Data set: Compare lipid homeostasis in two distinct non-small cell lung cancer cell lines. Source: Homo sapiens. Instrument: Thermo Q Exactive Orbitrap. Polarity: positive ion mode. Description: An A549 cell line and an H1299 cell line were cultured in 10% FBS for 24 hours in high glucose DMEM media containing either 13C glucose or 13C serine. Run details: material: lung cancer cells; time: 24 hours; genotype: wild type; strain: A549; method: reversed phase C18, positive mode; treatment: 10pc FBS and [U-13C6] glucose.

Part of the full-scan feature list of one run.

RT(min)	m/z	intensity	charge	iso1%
11.99	364.2825	8.4e5	-	-
11.99	1475.1490	5.7e5	-	-
11.99	850.4932	5.1e5	-	-
12.00	851.6566	1.9e6	1	54
12.00	722.5098	1.8e6	-	-
12.00	915.7643	1.7e6	2	88
12.00	690.2621	1.1e6	-	-
12.01	723.5131	1.4e6	-	-
12.01	1816.4977	8.9e5	1	86
12.02	1484.1051	3.4e6	1	87
12.02	1487.1145	3.1e6	1	85
12.02	796.5242	2.1e6	1	36
12.02	706.5722	1.9e6	1	31
12.02	1509.0995	1.9e6	1	107
12.02	1506.0940	1.6e6	1	107
12.02	1519.1415	1.6e6	-	-
12.02	1502.1695	1.3e6	-	-
12.02	1492.1299	1.2e6	1	143
12.02	1504.1762	1.2e6	-	-
12.02	879.6200	9.2e5	-	-
12.04	1557.2011	2.4e6	-	-
12.04	790.6827	2.2e6	1	78
12.04	805.6419	1.8e6	1	63
12.04	791.0929	1.4e6	-	-
12.04	652.3064	1.4e6	-	-
12.04	1506.1835	1.3e6	1	86
12.04	1509.1919	1.0e6	1	90
12.05	822.6001	1.9e6	-	-
12.05	788.0837	1.4e6	-	-
12.05	1164.3626	1.4e6	-	-
12.05	785.0732	1.3e6	-	-
12.05	786.0770	1.3e6	-	-
12.05	709.5837	1.3e6	-	-
12.05	825.6086	1.2e6	1	52
12.05	1555.2782	9.0e5	-	-
12.05	224.0625	8.5e5	-	-
12.06	789.0871	1.5e6	-	-
12.06	783.0677	1.4e6	-	-
12.06	790.0907	1.3e6	-	-
12.06	1175.9024	1.2e6	-	-
12.06	1170.8811	1.2e6	2	84
12.06	1173.8916	9.3e5	-	-
12.06	220.7617	7.4e5	-	-
12.08	735.5983	3.2e6	1	40
12.08	836.6818	2.9e6	1	62
12.08	691.5977	2.7e6	1	34
12.08	580.5272	2.7e6	1	44
12.08	798.5404	2.5e6	1	55
12.08	1542.1429	2.4e6	1	110
12.08	1558.2067	2.0e6	1	120
12.08	1478.1126	1.9e6	1	56
12.08	844.7108	1.8e6	1	76
12.08	1165.3631	1.6e6	2	105
12.08	802.6375	1.6e6	-	-
12.08	1481.1222	1.6e6	1	92
12.08	1492.1567	1.4e6	-	-
12.08	1166.8682	1.4e6	2	80
12.08	877.6141	1.3e6	-	-
12.08	843.7048	1.2e6	-	-
12.08	712.5258	1.2e6	-	-
12.08	839.6924	1.1e6	-	-
12.08	842.7032	1.1e6	-	-
12.08	802.5518	8.2e5	-	-
12.08	218.4342	4.5e5	-	-
12.09	1545.1512	3.1e6	1	106
12.09	1551.1828	2.5e6	1	144
12.09	1561.2096	2.1e6	-	-
12.09	784.0702	1.9e6	-	-
12.09	1500.0894	1.4e6	1	77
12.09	1815.4927	1.0e6	-	-
12.09	1566.2267	9.7e5	-	-
12.09	484.2810	9.2e5	-	-
12.09	299.0784	8.7e5	-	-
12.09	1541.1399	7.5e5	-	-
12.10	1511.1169	1.8e6	1	109
12.10	818.6002	1.8e6	-	-
12.10	609.5226	1.7e6	1	57
12.10	868.5840	1.5e6	-	-
12.10	1168.3759	1.1e6	2	113
12.10	794.1020	7.3e5	-	-
12.10	612.5330	6.3e5	-	-
12.12	688.5260	3.4e6	-	-
12.12	759.5709	2.2e6	-	-
12.12	860.6147	1.9e6	1	73
12.12	1535.1134	1.8e6	1	72
12.12	801.5490	1.6e6	-	-
12.12	757.6125	1.5e6	-	-
12.12	873.5986	1.1e6	1	84
12.12	579.5240	9.3e5	-	-
12.12	829.6663	9.0e5	1	77
12.12	1166.3687	6.9e5	-	-
12.12	390.2749	5.8e5	-	-
12.13	863.6263	2.6e6	1	63
12.13	759.6206	1.9e6	-	-
12.13	755.6030	1.6e6	-	-
12.13	758.6192	1.4e6	-	-
12.13	1532.1063	1.1e6	1	93
12.13	807.6470	8.7e5	-	-
12.14	801.6083	2.3e6	1	47
12.14	867.5787	2.3e6	-	-
